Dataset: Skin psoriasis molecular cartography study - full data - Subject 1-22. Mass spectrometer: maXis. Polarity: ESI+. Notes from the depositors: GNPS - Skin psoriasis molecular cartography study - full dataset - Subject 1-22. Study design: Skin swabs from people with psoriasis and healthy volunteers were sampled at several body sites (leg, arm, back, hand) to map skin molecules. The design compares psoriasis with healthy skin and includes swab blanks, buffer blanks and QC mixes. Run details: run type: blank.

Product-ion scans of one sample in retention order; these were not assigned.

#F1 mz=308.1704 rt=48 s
- Top: 308.1705
- High: 262.1642
- Mid: 140.1053	158.1168	170.1174	204.1190	263.1689
- Low: 188.1281	196.1310	216.1201

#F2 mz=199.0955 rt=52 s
- Top: 199.0922
- High: 95.0508	153.0513	154.0906	181.0907
- Mid: 111.0432	123.0459	127.0776	169.0785	182.0816

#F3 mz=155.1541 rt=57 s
- Top: 155.1542
- High: 137.0582
- Mid: 93.0362	109.0636	111.0456	137.0222
- Low: 110.0716	119.0495	138.0999	145.0413

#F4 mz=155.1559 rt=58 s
- Top: 155.1546
- Mid: 93.0233	109.1001	111.0436	113.0568	137.0612	137.0950
- Low: 98.0643	111.0789	135.9475

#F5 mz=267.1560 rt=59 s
- Top: 267.1585
- High: 103.0375
- Mid: 101.0628	129.0413	163.0939	168.1013	221.0986	231.1143	249.1467	249.3065

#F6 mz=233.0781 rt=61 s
- Top: 233.0782
- High: 217.1045
- Mid: 139.0798	141.0567	153.0916	169.0727	171.1005	173.0806	199.0975	214.1073

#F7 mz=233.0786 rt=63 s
- Top: 233.0774
- High: 217.1071
- Mid: 90.0518	125.0981	169.0909	187.0393	197.0504	199.0955	215.0866	216.0839

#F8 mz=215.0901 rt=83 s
- Top: 215.0876
- Mid: 79.0560	105.0728	109.1034	155.0743	155.1094	181.0883	196.1005	198.1054	199.1053

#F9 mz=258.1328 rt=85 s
- Top: 258.1338
- Mid: 111.0820	116.0999	116.9897	189.1292	223.1362	225.1470	240.1302	240.1620	241.1317

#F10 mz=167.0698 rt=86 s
- Top: 167.0684
- High: 93.0690	121.0708	124.0507	148.9790	149.0609	149.0884	150.0688	160.8517
- Mid: 107.0843

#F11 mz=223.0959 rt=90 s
- Top: 223.0930
- Mid: 99.0429	109.0712	115.0767	131.0721	139.0759	145.0560	165.0507	205.0784	207.1373

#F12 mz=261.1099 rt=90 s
- Top: 261.1118
- High: 141.0551	199.0598	225.1518	227.1645	243.1218	245.0711
- Mid: 179.1344	228.2144	243.0547

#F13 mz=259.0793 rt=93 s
- Top: 259.0797
- Mid: 97.0662	123.1166	140.1541	151.0726	173.0806	212.1113	212.1703	225.1130	241.1431

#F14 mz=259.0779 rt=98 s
- Top: 259.0782
- Mid: 101.0583	140.1443	225.1451	241.1125
- Low: 87.0486	119.0892	201.0847	205.0503	225.1129

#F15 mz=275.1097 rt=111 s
- Top: 275.1095
- Mid: 128.0736	221.0829	239.1623	256.1575	257.1690	257.2447	258.1462	273.0925	273.1687

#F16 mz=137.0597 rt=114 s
- Top: 137.0613
- High: 81.0674	102.9699	109.0632	127.0775

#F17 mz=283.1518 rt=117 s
- Top: 283.1512
- High: 221.1049	267.1069	267.1383
- Mid: 103.0395	147.0663	223.0945	265.1042	268.1388	281.1332

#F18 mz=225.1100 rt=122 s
- Top: 225.1083
- High: 209.1541
- Mid: 113.0651	127.0748	155.0670	197.1138	207.1061	207.1336	208.1393	209.0808

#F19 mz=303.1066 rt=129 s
- Top: 137.0602	303.1053
- Mid: 138.0630	231.0849
- Low: 213.0933	242.0933	245.1000	284.1516	285.1162

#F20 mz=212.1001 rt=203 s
- Top: 149.0599
- High: 105.0337
- Mid: 150.0632

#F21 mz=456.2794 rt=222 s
- Top: 441.3055	456.2795
- High: 117.0895	133.0858	175.1338	191.1273	439.2511	454.2891
- Mid: 103.0407	442.3094

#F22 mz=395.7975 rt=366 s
- Top: 117.0914
- High: 175.1337	233.1733	291.2164
- Mid: 115.0782	131.0702	157.1225	251.1852	349.2560	389.2503

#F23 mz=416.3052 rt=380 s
- Top: 117.0915	175.1328
- High: 233.1748
- Mid: 99.0807	115.0755	118.0949	176.1373	234.1745	291.2163	309.2281

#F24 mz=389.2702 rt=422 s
- Top: 99.0804	117.0909	157.1224
- High: 81.0306	115.0743	175.1346	233.1750	291.2144
- Mid: 101.0963	158.1254

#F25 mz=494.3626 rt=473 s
- Top: 117.0914	175.1330
- High: 99.0805	115.0759	157.1225	233.1754
- Mid: 118.0942	158.1276	291.2167	349.2595
